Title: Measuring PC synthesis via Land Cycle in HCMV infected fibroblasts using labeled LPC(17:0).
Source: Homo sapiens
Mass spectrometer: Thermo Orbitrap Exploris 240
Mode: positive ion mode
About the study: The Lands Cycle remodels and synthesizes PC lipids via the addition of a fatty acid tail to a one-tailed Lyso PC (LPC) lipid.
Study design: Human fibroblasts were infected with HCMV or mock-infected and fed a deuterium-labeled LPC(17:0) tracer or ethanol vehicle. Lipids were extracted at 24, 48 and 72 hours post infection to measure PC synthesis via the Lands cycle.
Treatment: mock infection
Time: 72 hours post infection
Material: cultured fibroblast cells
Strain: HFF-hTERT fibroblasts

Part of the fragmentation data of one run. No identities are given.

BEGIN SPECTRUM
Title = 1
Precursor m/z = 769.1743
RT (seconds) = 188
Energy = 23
193.049:91;
385.091:10;
769.173:100
END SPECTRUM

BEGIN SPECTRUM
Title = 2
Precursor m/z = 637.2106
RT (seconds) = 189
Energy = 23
98.907:6;
109.849:6;
202.066:14;
228.963:10;
319.916:6;
354.918:7;
365.109:6;
377.232:7;
484.813:6;
620.183:100
END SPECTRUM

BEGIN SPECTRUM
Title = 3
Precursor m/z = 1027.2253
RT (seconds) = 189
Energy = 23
202.066:1;
599.118:1;
791.157:1;
1027.225:100
END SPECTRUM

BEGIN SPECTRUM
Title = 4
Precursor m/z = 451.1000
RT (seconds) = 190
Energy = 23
61.929:2;
199.075:11;
224.858:2;
228.967:4;
260.144:2;
337.672:2;
451.100:100
END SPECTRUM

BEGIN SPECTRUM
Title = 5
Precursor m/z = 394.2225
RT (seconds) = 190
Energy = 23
88.978:66;
123.080:74;
202.150:65;
216.253:55;
228.964:100;
267.024:70;
308.187:59
END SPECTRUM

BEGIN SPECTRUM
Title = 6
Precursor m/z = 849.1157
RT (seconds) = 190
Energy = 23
117.091:4;
791.157:100;
792.161:4
END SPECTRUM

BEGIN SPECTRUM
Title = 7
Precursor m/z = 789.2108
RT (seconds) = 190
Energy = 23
193.049:16;
194.053:11;
195.055:4;
228.969:3;
771.182:6;
772.184:100
END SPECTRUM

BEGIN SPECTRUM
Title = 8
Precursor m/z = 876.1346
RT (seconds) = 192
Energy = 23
202.089:4;
599.115:4;
791.157:100;
792.162:4
END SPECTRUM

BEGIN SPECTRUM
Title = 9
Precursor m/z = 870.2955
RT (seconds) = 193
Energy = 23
102.128:100;
112.985:3;
122.858:3;
228.963:8;
435.210:4
END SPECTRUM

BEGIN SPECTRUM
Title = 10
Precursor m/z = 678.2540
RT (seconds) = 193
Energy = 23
148.913:44;
202.089:79;
228.962:100;
326.861:49;
349.230:45;
418.415:42;
455.453:53;
455.491:42;
525.227:48;
570.637:43
END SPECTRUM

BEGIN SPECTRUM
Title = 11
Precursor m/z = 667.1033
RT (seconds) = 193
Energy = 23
109.135:36;
166.014:28;
172.200:30;
202.089:52;
228.970:100;
352.092:28;
599.115:87
END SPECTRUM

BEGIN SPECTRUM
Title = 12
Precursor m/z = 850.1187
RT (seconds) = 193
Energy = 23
117.091:3;
791.154:10;
792.160:100
END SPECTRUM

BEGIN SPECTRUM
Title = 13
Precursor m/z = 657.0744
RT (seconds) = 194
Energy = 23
80.948:100;
228.963:8;
599.115:22
END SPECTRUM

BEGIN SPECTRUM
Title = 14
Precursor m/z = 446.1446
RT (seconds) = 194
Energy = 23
176.225:36;
202.089:70;
228.967:100;
288.218:33
END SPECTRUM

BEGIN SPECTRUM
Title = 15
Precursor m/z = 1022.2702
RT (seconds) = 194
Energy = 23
193.049:10;
385.092:8;
429.118:9;
1005.243:100;
1006.247:7
END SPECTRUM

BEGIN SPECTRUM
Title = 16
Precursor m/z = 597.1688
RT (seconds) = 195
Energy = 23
70.959:49;
133.086:41;
202.066:89;
206.207:38;
228.969:60;
297.369:38;
299.944:38;
580.140:100;
580.562:43
END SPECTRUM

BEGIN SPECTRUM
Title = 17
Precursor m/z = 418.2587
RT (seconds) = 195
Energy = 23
51.912:20;
80.948:21;
164.176:19;
203.086:100;
214.938:18;
223.749:19;
228.966:44;
267.746:18
END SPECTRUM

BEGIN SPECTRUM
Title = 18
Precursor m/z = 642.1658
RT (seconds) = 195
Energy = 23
112.104:2;
228.968:2;
232.989:2;
299.967:2;
307.214:2;
453.820:2;
471.520:2;
555.102:2;
642.165:100
END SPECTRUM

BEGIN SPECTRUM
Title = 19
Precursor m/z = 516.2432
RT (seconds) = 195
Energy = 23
56.086:1;
80.914:1;
95.027:1;
96.101:1;
125.931:1;
228.969:2;
245.117:1;
281.298:1;
375.439:1;
516.243:100
END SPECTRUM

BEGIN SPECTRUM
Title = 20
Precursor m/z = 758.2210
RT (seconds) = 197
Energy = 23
228.964:20;
239.095:19;
281.051:39;
299.061:100;
341.019:23;
355.070:56;
359.029:38;
415.036:41;
429.089:72;
503.107:55
END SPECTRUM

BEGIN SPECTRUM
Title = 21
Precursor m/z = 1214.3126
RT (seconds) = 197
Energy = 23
193.049:12;
385.091:12;
429.117:6;
577.136:10;
599.118:6;
621.160:11;
791.157:11;
1153.255:4;
1197.285:100;
1198.282:10
END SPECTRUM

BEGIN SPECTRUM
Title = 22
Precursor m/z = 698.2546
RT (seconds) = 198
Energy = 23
141.853:65;
152.176:70;
180.198:69;
237.023:75;
239.096:96;
369.122:92;
465.867:77;
641.161:100
END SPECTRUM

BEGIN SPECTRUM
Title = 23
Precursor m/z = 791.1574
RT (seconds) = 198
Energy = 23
791.156:100
END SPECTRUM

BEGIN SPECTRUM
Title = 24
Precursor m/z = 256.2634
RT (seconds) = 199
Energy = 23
228.965:1;
256.263:100
END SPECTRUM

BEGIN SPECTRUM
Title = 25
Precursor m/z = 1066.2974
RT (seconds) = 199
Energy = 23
193.049:6;
385.093:9;
473.145:8;
599.116:16;
600.118:5;
637.732:4;
791.156:13;
792.161:10;
1005.248:5;
1049.269:100
END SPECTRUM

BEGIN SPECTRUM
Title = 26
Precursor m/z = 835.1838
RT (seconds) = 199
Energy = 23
151.028:1;
202.090:2;
228.971:4;
356.071:1;
357.066:3;
358.068:1;
563.629:1;
564.620:1;
729.553:2;
835.183:100
END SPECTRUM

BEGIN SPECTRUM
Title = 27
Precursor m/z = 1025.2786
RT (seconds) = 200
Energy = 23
194.053:4;
228.962:11;
385.090:4;
599.115:8;
791.157:11;
792.161:4;
846.526:3;
964.230:4;
1007.253:4;
1008.252:100
END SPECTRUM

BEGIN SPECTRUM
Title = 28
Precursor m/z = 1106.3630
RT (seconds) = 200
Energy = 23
129.166:24;
202.089:46;
215.835:25;
218.109:25;
319.072:26;
595.181:26;
599.115:36;
791.159:100;
792.165:44;
998.756:25
END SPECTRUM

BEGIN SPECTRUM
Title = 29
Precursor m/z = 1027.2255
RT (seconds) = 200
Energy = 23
599.115:1;
791.161:2;
1027.226:100
END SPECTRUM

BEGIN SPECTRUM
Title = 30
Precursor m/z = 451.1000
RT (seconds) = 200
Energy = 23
53.080:4;
178.907:3;
199.076:10;
202.089:8;
228.970:8;
433.468:4;
451.100:100
END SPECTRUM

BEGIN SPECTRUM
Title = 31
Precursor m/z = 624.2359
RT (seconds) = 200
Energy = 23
141.817:53;
202.089:100;
228.963:63;
260.816:50;
272.874:62;
306.161:63;
418.492:57;
495.780:71;
540.730:59
END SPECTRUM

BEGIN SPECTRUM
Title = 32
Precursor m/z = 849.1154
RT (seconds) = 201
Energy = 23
117.091:4;
175.133:3;
228.966:4;
791.157:100;
792.162:5
END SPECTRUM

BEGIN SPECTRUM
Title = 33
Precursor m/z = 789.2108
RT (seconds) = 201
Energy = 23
193.049:16;
194.053:9;
195.055:3;
771.178:7;
772.183:100
END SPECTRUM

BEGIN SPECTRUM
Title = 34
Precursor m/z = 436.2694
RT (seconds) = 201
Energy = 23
162.161:12;
165.122:12;
202.078:100;
203.084:13;
216.810:12;
228.961:14
END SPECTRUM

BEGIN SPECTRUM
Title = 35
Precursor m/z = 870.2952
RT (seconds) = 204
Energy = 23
102.128:100;
202.077:36;
209.098:7;
228.967:15;
303.166:7;
315.658:7;
383.398:9;
394.283:7;
599.119:8;
801.302:8
END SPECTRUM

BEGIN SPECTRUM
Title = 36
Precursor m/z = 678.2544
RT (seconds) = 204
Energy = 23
202.077:100;
228.972:51;
256.798:19;
273.038:18;
342.298:18
END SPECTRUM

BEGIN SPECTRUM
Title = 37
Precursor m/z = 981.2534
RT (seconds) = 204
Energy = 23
193.050:10;
194.054:5;
202.078:24;
385.092:6;
386.095:11;
387.096:8;
599.115:4;
791.155:12;
792.160:6;
964.227:100
END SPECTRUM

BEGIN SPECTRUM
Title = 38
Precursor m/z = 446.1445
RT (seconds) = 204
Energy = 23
228.960:100;
228.971:100;
263.936:65;
264.274:65
END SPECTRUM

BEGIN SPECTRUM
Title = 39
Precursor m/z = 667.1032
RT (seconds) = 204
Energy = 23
82.002:27;
119.951:31;
161.143:29;
189.091:29;
203.174:30;
228.967:100;
237.293:29;
283.174:31
END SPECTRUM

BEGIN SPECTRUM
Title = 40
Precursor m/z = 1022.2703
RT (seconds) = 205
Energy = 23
193.049:8;
385.092:9;
429.118:9;
1005.243:100;
1006.246:7
END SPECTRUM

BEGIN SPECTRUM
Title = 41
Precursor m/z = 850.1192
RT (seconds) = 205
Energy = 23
781.951:3;
791.158:11;
792.160:100
END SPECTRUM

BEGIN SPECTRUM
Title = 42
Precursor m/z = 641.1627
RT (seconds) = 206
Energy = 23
81.300:1;
92.886:1;
257.381:1;
421.262:1;
641.162:100
END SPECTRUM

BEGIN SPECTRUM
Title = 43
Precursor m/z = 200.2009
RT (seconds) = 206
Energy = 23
88.076:1;
200.201:100
END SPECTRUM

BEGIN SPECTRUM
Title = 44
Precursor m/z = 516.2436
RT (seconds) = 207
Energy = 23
59.897:2;
70.909:1;
79.098:2;
130.996:2;
228.957:2;
322.940:2;
410.180:2;
516.243:100
END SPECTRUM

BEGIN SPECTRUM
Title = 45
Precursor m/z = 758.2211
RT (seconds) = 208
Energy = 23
221.084:21;
239.095:20;
281.051:41;
299.061:100;
341.018:14;
355.070:38;
359.028:32;
415.036:48;
429.089:59;
503.107:63
END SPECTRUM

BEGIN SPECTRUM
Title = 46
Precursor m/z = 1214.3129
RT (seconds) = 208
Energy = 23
193.050:11;
385.092:11;
429.118:6;
577.133:9;
621.159:12;
791.158:5;
1153.260:4;
1197.286:100;
1198.285:8
END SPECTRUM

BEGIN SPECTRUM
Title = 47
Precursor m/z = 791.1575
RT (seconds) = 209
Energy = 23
791.156:100
END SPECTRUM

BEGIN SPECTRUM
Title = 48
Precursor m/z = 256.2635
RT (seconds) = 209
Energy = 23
256.263:100
END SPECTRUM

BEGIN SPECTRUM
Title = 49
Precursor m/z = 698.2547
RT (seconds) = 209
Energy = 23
95.028:57;
228.969:77;
257.012:55;
267.745:66;
295.102:100;
343.327:59;
369.122:59;
372.716:56;
390.966:67;
537.624:58
END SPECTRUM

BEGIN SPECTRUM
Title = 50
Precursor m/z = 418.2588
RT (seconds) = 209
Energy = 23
51.897:47;
51.915:47;
55.890:45;
57.017:46;
82.110:53;
88.898:46;
90.029:46;
93.051:45;
202.089:100;
228.967:51
END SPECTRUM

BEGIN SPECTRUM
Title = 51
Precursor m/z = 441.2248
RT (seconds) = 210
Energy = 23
51.997:3;
65.024:3;
202.089:7;
228.964:6;
351.035:3;
441.225:100
END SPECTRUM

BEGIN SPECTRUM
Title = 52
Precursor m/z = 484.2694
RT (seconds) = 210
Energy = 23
85.924:36;
104.110:42;
355.430:35;
484.276:100
END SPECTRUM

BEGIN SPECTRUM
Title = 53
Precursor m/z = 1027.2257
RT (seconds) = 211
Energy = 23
202.089:1;
599.118:1;
791.157:1;
1027.225:100
END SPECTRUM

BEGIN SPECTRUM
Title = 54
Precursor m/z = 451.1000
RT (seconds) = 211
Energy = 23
59.062:5;
83.112:5;
199.076:8;
201.869:5;
202.090:9;
228.958:6;
228.972:5;
251.878:5;
411.053:5;
451.100:100
END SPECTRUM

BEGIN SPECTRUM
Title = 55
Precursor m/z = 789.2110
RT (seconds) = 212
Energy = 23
193.050:14;
194.053:8;
195.055:4;
228.961:4;
771.181:5;
772.184:100
END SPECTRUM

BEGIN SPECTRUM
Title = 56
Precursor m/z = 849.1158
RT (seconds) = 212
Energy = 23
791.156:100;
792.161:6
END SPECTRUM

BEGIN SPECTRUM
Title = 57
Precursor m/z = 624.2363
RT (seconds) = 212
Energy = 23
70.365:99;
73.362:84;
77.901:88;
81.611:85;
137.523:91;
147.658:89;
228.973:84;
491.883:100
END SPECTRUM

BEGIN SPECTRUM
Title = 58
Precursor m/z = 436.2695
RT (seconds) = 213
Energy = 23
54.805:100;
72.313:87;
74.770:100;
76.938:88;
77.065:81;
91.181:87;
107.743:85;
162.504:85;
361.810:98
END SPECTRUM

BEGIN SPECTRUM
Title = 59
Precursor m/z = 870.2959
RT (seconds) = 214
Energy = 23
102.128:100;
153.048:4;
228.967:12;
246.066:5;
286.823:4;
426.660:4;
543.468:4;
791.162:5;
793.111:5;
850.567:4
END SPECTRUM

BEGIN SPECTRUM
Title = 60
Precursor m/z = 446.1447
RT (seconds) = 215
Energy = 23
102.900:46;
107.995:57;
228.959:100;
228.973:77;
360.266:49
END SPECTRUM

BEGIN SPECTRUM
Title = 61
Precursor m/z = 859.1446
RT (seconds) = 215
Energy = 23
151.114:7;
198.985:5;
228.969:15;
232.020:6;
791.156:100;
791.239:9
END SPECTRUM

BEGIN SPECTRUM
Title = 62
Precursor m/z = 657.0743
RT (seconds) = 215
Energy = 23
80.948:100;
133.131:9;
182.171:8;
202.089:13;
215.135:7;
228.965:26;
434.686:8;
471.667:7;
599.114:15
END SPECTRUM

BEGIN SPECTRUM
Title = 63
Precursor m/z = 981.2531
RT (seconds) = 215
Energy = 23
193.050:9;
194.053:7;
202.089:10;
385.092:12;
386.095:7;
553.587:6;
791.157:36;
792.163:7;
793.167:6;
964.227:100
END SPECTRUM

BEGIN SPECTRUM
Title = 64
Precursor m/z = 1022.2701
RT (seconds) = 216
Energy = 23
193.049:9;
385.092:9;
429.118:9;
1005.243:100;
1006.247:6
END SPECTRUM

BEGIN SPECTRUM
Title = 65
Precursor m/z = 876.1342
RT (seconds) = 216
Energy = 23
228.962:3;
791.157:100
END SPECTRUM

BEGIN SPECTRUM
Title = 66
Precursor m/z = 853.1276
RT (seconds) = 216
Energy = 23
118.868:2;
186.074:2;
202.089:4;
228.968:3;
386.275:2;
514.410:2;
781.105:7;
793.161:13;
825.133:16;
853.127:100
END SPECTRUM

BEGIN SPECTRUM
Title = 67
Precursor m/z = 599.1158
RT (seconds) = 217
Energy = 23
228.970:1;
599.115:100
END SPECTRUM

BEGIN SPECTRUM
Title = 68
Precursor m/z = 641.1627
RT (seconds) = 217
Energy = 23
177.084:2;
202.089:3;
214.103:1;
228.970:5;
320.187:1;
327.392:2;
334.837:2;
350.046:1;
386.075:1;
641.162:100
END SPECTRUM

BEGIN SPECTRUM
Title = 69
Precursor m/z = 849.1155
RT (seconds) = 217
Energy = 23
202.089:4;
228.962:4;
791.159:11;
792.160:100
END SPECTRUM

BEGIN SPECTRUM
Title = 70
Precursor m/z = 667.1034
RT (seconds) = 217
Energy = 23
88.956:62;
142.928:56;
161.097:60;
305.355:56;
336.732:56;
339.964:61;
420.474:57;
599.116:100
END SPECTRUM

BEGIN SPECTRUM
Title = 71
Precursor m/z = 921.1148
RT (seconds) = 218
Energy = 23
203.082:5;
228.967:4;
791.156:100;
792.164:6;
826.514:3;
853.130:8
END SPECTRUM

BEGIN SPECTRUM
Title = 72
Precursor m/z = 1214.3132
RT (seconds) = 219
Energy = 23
193.050:12;
202.078:6;
385.092:9;
429.118:5;
577.134:11;
621.160:11;
791.157:11;
792.159:4;
1197.286:100;
1198.287:10
END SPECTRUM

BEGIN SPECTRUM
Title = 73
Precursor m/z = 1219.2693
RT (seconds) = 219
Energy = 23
202.078:13;
203.085:2;
228.964:4;
284.694:2;
384.138:2;
599.117:2;
791.155:20;
792.160:8;
965.661:2;
1219.268:100
END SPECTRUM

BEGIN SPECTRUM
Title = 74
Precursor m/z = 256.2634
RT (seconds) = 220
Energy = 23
256.263:100
END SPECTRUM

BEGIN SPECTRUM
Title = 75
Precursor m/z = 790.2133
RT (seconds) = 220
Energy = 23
193.050:17;
211.958:6;
228.971:8;
282.239:6;
399.719:6;
529.325:6;
772.183:8;
773.186:100
END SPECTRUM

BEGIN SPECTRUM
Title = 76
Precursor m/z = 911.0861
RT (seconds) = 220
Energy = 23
103.888:3;
123.131:3;
133.082:3;
136.143:3;
449.497:4;
791.156:100;
792.160:6;
824.568:3;
843.100:5;
853.125:18
END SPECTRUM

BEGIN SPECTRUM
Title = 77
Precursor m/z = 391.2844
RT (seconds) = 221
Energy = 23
91.957:96;
92.019:100;
197.875:93;
255.201:86;
260.054:82
END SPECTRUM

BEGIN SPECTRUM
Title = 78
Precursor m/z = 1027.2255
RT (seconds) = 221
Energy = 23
155.114:1;
195.777:1;
206.806:1;
228.962:1;
337.855:1;
476.677:1;
497.903:1;
791.156:4;
792.157:1;
1027.226:100
END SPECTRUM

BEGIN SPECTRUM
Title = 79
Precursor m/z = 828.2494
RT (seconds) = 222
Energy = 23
97.945:22;
228.972:71;
330.000:22;
367.973:23;
391.223:23;
544.819:24;
811.221:100
END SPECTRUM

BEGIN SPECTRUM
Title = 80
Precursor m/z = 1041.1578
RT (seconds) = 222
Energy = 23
791.153:8;
983.199:100;
984.202:8
END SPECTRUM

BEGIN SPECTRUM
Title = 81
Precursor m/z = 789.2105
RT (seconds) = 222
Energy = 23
193.049:15;
194.052:8;
195.055:3;
771.180:5;
772.183:100
END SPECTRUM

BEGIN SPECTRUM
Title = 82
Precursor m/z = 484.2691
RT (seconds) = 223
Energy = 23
73.920:27;
152.916:28;
228.968:32;
484.276:100
END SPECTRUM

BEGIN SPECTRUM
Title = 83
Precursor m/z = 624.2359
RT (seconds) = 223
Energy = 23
216.240:96;
249.232:99;
252.195:97;
308.747:100;
430.860:84;
548.966:92
END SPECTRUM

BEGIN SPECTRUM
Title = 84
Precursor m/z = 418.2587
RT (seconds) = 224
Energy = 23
100.906:62;
202.089:100;
228.966:68;
251.298:57;
298.237:64;
356.981:57;
385.211:66;
404.317:63
END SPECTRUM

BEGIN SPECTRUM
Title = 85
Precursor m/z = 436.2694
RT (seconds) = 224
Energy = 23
64.000:52;
69.089:59;
151.841:76;
154.824:62;
202.089:100;
264.137:64;
297.865:61;
330.714:55
END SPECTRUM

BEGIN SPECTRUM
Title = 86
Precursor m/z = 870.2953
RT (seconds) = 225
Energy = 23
102.128:100;
114.089:5;
151.054:5;
198.193:5;
228.963:14;
242.095:4;
257.190:5;
273.214:5;
303.109:5;
328.999:5
END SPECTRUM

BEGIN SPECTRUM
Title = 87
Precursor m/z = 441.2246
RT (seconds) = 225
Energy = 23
75.967:3;
84.116:3;
109.053:3;
228.965:5;
441.224:100
END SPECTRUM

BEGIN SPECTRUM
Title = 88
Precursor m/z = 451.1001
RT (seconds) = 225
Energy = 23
97.059:6;
124.859:6;
249.940:6;
451.100:100
END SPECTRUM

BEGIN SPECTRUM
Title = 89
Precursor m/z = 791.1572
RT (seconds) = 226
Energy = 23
791.156:100
END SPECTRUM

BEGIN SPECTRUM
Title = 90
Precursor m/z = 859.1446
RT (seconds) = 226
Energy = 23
164.093:6;
183.851:6;
228.970:22;
256.067:6;
306.194:6;
791.155:100
END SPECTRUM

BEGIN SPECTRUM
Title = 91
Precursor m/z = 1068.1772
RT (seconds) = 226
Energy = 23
228.971:4;
791.156:13;
792.157:4;
983.199:100;
984.199:6;
1051.267:4
END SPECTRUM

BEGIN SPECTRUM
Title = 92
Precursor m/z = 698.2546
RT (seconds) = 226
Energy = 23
144.040:67;
227.165:57;
231.263:58;
273.928:64;
295.104:100;
319.687:61;
369.125:85
END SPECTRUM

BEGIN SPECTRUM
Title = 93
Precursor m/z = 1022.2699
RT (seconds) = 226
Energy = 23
193.050:8;
385.091:9;
429.118:9;
1005.243:100;
1006.246:6
END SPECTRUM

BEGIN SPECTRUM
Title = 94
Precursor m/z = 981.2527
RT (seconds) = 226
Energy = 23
193.049:10;
194.053:5;
385.092:10;
386.095:9;
387.097:7;
791.156:9;
963.227:5;
964.226:100
END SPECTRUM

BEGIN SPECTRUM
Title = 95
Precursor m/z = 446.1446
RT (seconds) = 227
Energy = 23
139.047:45;
146.024:44;
194.007:46;
200.797:38;
201.055:46;
204.872:43;
208.214:48;
210.854:41;
228.964:100;
254.987:45
END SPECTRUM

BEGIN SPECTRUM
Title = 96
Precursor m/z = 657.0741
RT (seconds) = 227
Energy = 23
80.948:100;
203.085:57;
228.971:25;
299.909:13;
442.405:11;
490.469:12;
599.117:17
END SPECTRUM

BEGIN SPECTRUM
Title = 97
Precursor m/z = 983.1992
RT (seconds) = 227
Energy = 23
983.199:100
END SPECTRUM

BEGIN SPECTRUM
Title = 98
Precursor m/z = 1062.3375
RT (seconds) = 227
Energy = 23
132.013:14;
228.972:27;
309.874:14;
403.797:18;
629.793:15;
641.243:17;
791.157:100;
792.160:41;
838.777:16;
983.198:37
END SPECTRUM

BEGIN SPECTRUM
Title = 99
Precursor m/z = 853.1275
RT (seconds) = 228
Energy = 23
148.075:2;
151.130:2;
182.883:3;
425.039:3;
781.107:8;
793.162:8;
825.133:16;
853.127:100
END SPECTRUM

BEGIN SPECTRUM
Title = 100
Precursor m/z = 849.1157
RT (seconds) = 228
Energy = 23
228.967:4;
791.156:100;
792.163:5
END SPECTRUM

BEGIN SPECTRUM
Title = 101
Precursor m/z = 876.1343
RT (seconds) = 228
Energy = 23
228.964:5;
791.157:100
END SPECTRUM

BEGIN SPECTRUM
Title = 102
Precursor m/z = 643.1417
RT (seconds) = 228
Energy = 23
78.967:4;
228.971:14;
277.821:4;
402.468:4;
515.022:4;
549.237:4;
574.604:4;
643.140:100
END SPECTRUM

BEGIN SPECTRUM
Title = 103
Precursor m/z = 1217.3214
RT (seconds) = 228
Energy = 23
193.049:9;
404.304:7;
453.329:6;
617.831:7;
791.155:52;
792.158:21;
946.826:6;
983.201:28;
984.196:11;
1200.292:100
END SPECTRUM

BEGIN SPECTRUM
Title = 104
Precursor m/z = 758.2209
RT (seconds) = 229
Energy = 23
149.045:15;
221.084:16;
239.095:23;
281.050:38;
299.061:100;
355.070:56;
359.028:43;
415.037:36;
429.088:64;
503.108:61
END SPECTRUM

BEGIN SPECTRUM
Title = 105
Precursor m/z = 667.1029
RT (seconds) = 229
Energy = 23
179.861:68;
183.158:66;
228.969:100;
250.721:77;
297.798:59;
323.387:64;
340.158:74;
416.089:63;
497.819:75;
599.116:85
END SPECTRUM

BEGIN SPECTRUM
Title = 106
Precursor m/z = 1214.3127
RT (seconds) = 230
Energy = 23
193.049:12;
385.092:9;
429.117:5;
577.133:10;
621.160:12;
791.157:5;
1197.285:100;
1198.288:13
END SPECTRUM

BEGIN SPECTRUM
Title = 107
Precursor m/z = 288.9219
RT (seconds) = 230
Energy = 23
90.021:49;
90.977:58;
102.087:49;
159.981:54;
202.089:100;
220.934:68;
228.957:63;
228.970:52;
242.134:47
END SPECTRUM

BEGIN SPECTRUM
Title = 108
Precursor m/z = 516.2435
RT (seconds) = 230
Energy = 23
179.007:3;
203.085:15;
448.752:3;
516.243:100
END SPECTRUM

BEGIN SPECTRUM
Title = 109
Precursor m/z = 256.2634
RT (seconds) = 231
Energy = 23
256.263:100
END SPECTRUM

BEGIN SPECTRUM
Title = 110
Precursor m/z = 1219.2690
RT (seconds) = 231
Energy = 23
202.089:2;
228.965:4;
599.114:1;
624.203:1;
791.157:8;
792.161:4;
793.162:2;
983.199:3;
984.202:2;
1219.268:100
END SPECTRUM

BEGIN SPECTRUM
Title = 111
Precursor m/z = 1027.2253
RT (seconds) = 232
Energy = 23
163.203:2;
220.745:2;
228.968:2;
263.734:2;
704.455:2;
767.242:2;
791.158:10;
792.167:3;
983.203:2;
1027.225:100
END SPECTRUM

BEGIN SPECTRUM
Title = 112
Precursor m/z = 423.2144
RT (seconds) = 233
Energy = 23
56.051:6;
127.940:6;
202.078:46;
222.946:7;
224.276:6;
231.206:6;
240.158:6;
280.939:6;
423.214:100
END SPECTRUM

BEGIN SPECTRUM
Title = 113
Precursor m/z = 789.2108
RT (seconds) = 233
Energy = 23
193.050:13;
194.053:11;
195.056:4;
228.967:6;
771.182:6;
772.185:100
END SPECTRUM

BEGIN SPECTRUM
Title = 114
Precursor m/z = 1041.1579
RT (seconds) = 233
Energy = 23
202.078:9;
791.157:8;
983.201:100;
984.205:10
END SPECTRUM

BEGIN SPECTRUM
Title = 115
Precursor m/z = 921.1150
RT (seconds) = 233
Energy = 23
202.078:25;
228.964:10;
256.108:4;
357.755:4;
577.976:4;
692.842:4;
791.157:100;
792.157:7;
853.128:6;
862.803:4
END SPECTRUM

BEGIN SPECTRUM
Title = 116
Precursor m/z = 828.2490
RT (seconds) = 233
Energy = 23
111.426:8;
193.051:8;
811.223:100
END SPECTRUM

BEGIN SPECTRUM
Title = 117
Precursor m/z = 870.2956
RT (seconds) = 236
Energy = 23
102.128:100;
202.089:13;
225.816:7;
228.962:10;
250.734:7;
287.848:6;
389.232:6;
708.536:8;
784.309:7;
791.171:7
END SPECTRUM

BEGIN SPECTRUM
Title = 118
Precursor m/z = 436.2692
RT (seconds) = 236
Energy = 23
94.860:53;
228.965:100;
260.043:52;
310.783:57
END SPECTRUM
